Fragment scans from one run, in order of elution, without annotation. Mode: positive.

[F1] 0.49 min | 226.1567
226.1560  100
199.1439  13
208.1468  13
167.1177  11
97.0765  9
209.1276  9
111.0922  9
155.1178  8
84.0814  8
100.0761  8
209.1631  8
126.0917  7
181.1333  7
139.0869  7
114.0918  6
123.0919  6
208.1089  6
86.0607  6

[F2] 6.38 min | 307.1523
307.1521  100
289.1464  12
289.1803  11
271.1668  9
101.0602  8
119.0859  8
271.1328  7
261.1486  7
159.1168  7
243.1378  7
173.0963  7
161.0965  7
109.0651  6
107.0860  6
91.0548  6
121.1015  6
123.0805  6
145.1011  6

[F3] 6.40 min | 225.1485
225.1474  100
207.1378  78
95.0860  53
179.1068  50
123.0807  45
107.0858  43
119.0858  42
121.1015  38
161.1324  37
161.0962  35
147.1170  34
189.1278  34
149.0961  33
133.1013  32
105.0702  30
81.0704  30
165.1276  28
207.1016  28

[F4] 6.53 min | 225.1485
225.1475  100
147.1169  60
207.1380  52
95.0860  44
123.0807  36
119.0858  34
107.0861  32
121.1015  30
161.1325  29
109.0652  28
133.1013  28
81.0706  26
149.0961  26
105.0703  25
165.1274  25
109.1017  23
91.0548  21
93.0704  21

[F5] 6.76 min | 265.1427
265.1417  100
247.1329  29
119.0858  24
123.0807  24
219.1380  22
159.1168  15
165.0913  14
205.1221  13
173.1323  13
201.1274  13
95.0862  12
147.0806  12
145.1012  11
107.0859  10
229.1221  10
121.1014  10
93.0703  10
109.0652  10

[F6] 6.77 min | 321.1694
321.1682  100
303.1591  27
257.1539  14
133.1014  12
119.0858  12
285.1489  12
161.0959  10
143.0854  10
107.0862  10
95.0860  9
93.0705  8
275.1645  8
261.1491  8
175.1121  8
171.1171  8
157.1015  8
173.1331  8
149.0961  8

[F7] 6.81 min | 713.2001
585.2885  100
567.2787  46
499.2146  17
713.1976  15
549.2673  14
277.0906  8
431.1880  6
125.0958  5
463.1940  5
377.8243  4
339.6967  4
456.2884  4
306.7365  4
288.2254  4
91.9470  3

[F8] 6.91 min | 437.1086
305.0664  100
136.0370  15
437.1097  12
301.1159  8
337.0934  7
192.0189  6
153.0546  5
135.0440  4
248.0917  3
138.0915  3
170.0367  3

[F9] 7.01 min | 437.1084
305.0663  100
437.1092  15
136.0370  14
301.1157  9
337.0926  7
135.0441  5
153.0545  5
192.0186  5
248.0922  4
170.0367  3

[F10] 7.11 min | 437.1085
305.0662  100
378.0923  20
136.0370  15
437.1086  11
250.1803  7
301.1157  7
337.0926  6
192.0188  6
135.0442  4
86.0606  4
248.0918  4
153.0543  4

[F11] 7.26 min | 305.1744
305.1738  100
287.1644  40
145.1012  29
259.1695  24
159.1166  20
107.0859  16
185.1324  16
119.0858  16
241.1588  16
157.1012  15
105.0703  14
171.1165  14
269.1542  14
95.0863  14
245.1532  13
81.0704  13
135.0807  13
161.0960  13

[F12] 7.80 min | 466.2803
448.2694  100
466.2778  81
146.0814  30
102.0551  14
84.0450  11
234.1489  10
240.1497  10
124.0758  9
142.0865  7
222.1486  6
84.0814  5
119.0858  5
105.0699  4
81.0707  4
135.0807  4
149.0962  4
125.0601  4
431.2022  4

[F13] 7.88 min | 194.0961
121.0551  100
120.0527  94
119.0494  21
194.0968  18
101.0794  5
110.0684  4
100.0761  3
109.0651  3

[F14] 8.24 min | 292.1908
199.1329  100
292.1895  80
81.0705  62
107.0859  35
109.0652  27
95.0861  19
184.1332  17
109.1015  13
79.0550  11
219.1747  10
153.0912  9
274.1810  8
135.0804  8
126.0918  7
152.1070  7
124.1126  6
103.0761  5
232.1691  5

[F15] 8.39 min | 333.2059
333.2050  100
315.1956  50
109.1016  32
154.1228  31
145.1013  28
287.2010  26
297.1849  26
93.0704  26
121.1015  26
269.1909  25
119.0856  25
159.1168  24
107.0857  24
95.0862  23
171.1166  22
173.1338  22
105.0704  22
131.0859  21

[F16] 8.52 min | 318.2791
318.2783  100
91.0548  45
226.2166  29
164.1070  10
183.1745  7
113.0964  4
300.2014  3
85.1019  3
95.0862  2
109.1011  2
290.1748  2
81.0703  2
258.1930  2

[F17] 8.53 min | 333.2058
333.2047  100
315.1955  50
297.1856  24
159.1169  23
95.0861  23
315.1589  22
81.0705  22
107.0858  22
269.1900  20
119.0857  19
145.1013  19
173.1327  19
109.1016  17
287.2009  17
121.1010  17
135.0809  17
231.1375  16
213.1275  15

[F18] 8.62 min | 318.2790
318.2781  100
91.0547  46
226.2165  28
183.1742  8
113.0963  5
95.0861  4
85.1018  3
109.1015  3
256.2640  3
81.0704  2
300.2018  2
83.0858  2
255.2141  1
258.1925  1

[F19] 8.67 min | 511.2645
251.0655  100
511.2625  66
381.1648  47
171.0993  44
120.9662  9
265.0811  8
233.0548  5
133.1008  5
160.9977  4
153.0890  4
121.1014  4
395.1816  3
109.1017  3
81.0704  3

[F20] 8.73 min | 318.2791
318.2747  100
91.0548  47
183.1745  45
226.2166  22
256.2634  20
109.1016  9
95.0862  8
127.1121  5
81.0705  5
140.1069  5
88.0763  5
212.2375  5
113.0964  3
85.1018  3
123.1171  3
158.1178  3
300.2016  3
83.0863  2

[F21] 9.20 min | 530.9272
277.1183  100
290.9750  58
260.9647  51
245.0921  31
134.0602  24
276.1105  16
259.9571  11
249.1239  11
371.9963  8
217.0973  6
232.9703  5
247.1078  4
201.1025  4
246.1004  4
106.0653  3

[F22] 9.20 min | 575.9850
277.1182  100
371.9966  57
290.9753  42
385.8537  38
245.0921  31
498.9010  21
260.9648  21
276.1105  12
134.0602  11
126.0549  9
259.9566  8
404.0224  6
357.8593  6
249.1238  5
258.9492  4
247.1086  3

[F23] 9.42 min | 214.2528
214.2529  100
102.0012  94

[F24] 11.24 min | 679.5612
172.1332  100
154.1227  92
109.1015  10
380.2793  8
362.2684  7
418.3678  6
186.1487  6
226.1801  5
210.1855  5
158.1172  4
398.2906  4
436.3803  4
137.0959  4
168.1380  3

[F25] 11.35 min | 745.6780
200.1646  100
182.1540  97
172.1334  34
154.1227  23
446.3981  17
199.1804  15
183.1570  8
464.4208  6
210.1857  5
95.0859  4
463.4288  4
81.0705  4
147.1172  3
418.3737  3

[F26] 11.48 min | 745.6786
200.1646  100
182.1541  86
172.1331  20
446.3985  18
154.1227  14
199.1805  9
183.1574  8
464.4179  8
210.1853  5

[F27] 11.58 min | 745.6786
200.1647  100
182.1541  85
446.3998  15
172.1331  12
154.1226  9
199.1804  9
464.4119  6
183.1572  5
210.1847  4
81.0706  4

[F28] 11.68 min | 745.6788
200.1645  100
182.1540  84
446.3997  15
172.1330  11
154.1225  9
464.4135  8
199.1805  6
183.1574  5
210.1851  3

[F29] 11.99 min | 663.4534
495.2661  100
439.2034  52
551.3287  46
383.1405  33
607.3916  22
327.0777  22
172.1333  12
154.1225  8
186.1494  3
663.4504  3

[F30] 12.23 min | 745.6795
200.1644  100
182.1540  78
172.1331  53
154.1226  42
446.3993  12
109.1014  7
171.1493  6
200.2003  5
464.4066  5
199.1806  3

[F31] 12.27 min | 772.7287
210.1852  100
227.2114  22
491.4570  16
228.1955  6
89.0603  6
474.4295  4
133.0861  4

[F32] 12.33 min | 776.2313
299.0616  100
355.0702  93
91.0579  83
285.0096  63
359.0287  58
223.0637  32
225.0427  31
167.0558  26
371.1018  23
429.0887  23
149.0446  17
268.9775  16
281.0508  16
303.0201  12
373.0806  8
341.0162  6
415.0375  6
342.9972  6

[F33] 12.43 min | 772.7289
210.1853  100
227.2118  23
491.4576  15
474.4293  6
228.1960  5
182.1544  4

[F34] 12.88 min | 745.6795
172.1331  100
154.1226  66
200.1646  43
182.1541  30
109.1015  11
171.1492  8
446.4001  7
464.4065  5
200.2009  5
418.3683  4
137.0961  4
95.0862  4

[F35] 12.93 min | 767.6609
767.6660  100
154.1224  21
248.1640  11
486.3931  10
458.3646  6
163.0755  4
306.2298  2
109.1018  2
289.0058  2
485.4088  2
117.8360  2
239.2006  2
100.1011  2
114.0332  2
103.9851  2
89.0623  2

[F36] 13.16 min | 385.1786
90.9772  100
324.3268  18
236.9075  15
385.1783  8
310.3100  8
199.9516  5
83.0490  4

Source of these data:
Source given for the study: environmental samples
Instrument: Q Exactive
Preparation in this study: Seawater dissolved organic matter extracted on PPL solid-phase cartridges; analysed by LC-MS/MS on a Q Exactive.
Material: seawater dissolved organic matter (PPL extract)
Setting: coastal survey (MBHUI)
Extract: PPL solid phase extraction
Study: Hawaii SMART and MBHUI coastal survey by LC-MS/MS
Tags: DOM, Hawaii, Non-targeted LC-MS/MS
Repository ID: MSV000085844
